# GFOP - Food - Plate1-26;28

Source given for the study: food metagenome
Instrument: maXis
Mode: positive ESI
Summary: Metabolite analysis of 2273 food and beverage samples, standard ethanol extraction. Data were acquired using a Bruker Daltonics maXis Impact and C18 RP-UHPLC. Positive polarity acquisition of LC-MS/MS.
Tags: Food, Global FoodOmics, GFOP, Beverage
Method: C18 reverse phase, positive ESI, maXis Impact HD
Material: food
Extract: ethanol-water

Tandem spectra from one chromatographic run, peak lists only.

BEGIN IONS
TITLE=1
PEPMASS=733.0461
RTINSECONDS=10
131.0010 31
149.0133 27
377.0150 31
602.0237 16
622.0250 100
623.0298 15
644.0129 53
645.0201 9
END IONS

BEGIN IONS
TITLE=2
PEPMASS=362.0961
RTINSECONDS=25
85.0300 5
97.0283 3
99.0434 3
101.0225 3
115.0384 4
127.0382 22
145.0482 18
146.0227 2
152.0209 2
155.0278 3
158.9944 5
163.0531 3
170.9950 3
182.9961 3
185.0401 20
189.0063 2
191.0387 10
200.0441 9
203.0509 100
204.0563 2
219.0201 6
261.0266 11
279.0393 5
END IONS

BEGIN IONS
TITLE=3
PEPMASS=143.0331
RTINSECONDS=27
99.0262 2
112.0212 30
113.0289 100
114.0323 6
126.0366 26
END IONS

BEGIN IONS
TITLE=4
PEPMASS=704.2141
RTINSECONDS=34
145.0493 6
163.0597 3
185.0421 5
191.0395 4
200.0441 5
203.0524 10
272.0654 6
281.0686 15
282.0740 2
362.0960 16
365.1046 100
366.1078 8
END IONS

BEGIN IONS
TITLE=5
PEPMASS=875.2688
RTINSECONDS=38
127.0382 2
191.0405 2
272.0641 6
281.0694 30
282.0748 3
362.0959 100
363.1031 4
364.0920 3
365.1057 4
533.1548 11
533.6459 4
END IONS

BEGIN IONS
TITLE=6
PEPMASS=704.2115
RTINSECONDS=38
127.0386 2
145.0492 5
163.0593 5
185.0427 3
191.0392 3
200.0430 6
203.0521 9
272.0627 4
281.0705 18
362.0966 15
365.1046 100
366.1075 11
441.0901 2
END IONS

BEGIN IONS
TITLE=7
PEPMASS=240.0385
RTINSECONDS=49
68.9991 8
87.0077 6
89.0092 7
98.0116 8
98.9747 8
101.9961 19
103.0073 11
111.0057 49
115.0044 8
115.0379 32
120.0071 18
122.0032 6
124.9915 18
126.9703 5
129.0163 37
133.0483 30
139.0002 23
140.9850 6
143.0089 18
144.9792 16
157.0237 8
157.0487 100
158.0521 9
158.9960 9
161.0101 7
186.9892 8
191.0207 10
195.0127 5
204.9976 10
END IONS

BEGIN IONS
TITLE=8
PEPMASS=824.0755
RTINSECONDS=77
203.0511 100
204.0525 11
365.1082 4
622.0497 4
644.0110 57
645.0149 15
END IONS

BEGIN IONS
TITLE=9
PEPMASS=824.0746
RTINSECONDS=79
203.0517 100
204.0539 4
365.1071 8
622.0425 3
644.0093 50
645.0129 10
END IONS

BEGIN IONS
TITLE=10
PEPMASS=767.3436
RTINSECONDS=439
541.2289 4
581.2595 7
644.0059 8
767.3455 100
END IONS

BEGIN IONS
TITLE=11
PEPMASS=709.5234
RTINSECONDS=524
184.0728 2
203.0506 2
365.1047 10
393.2701 3
709.5231 100
END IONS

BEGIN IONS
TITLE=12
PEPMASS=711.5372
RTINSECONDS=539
339.2539 4
395.2781 4
711.5389 100
END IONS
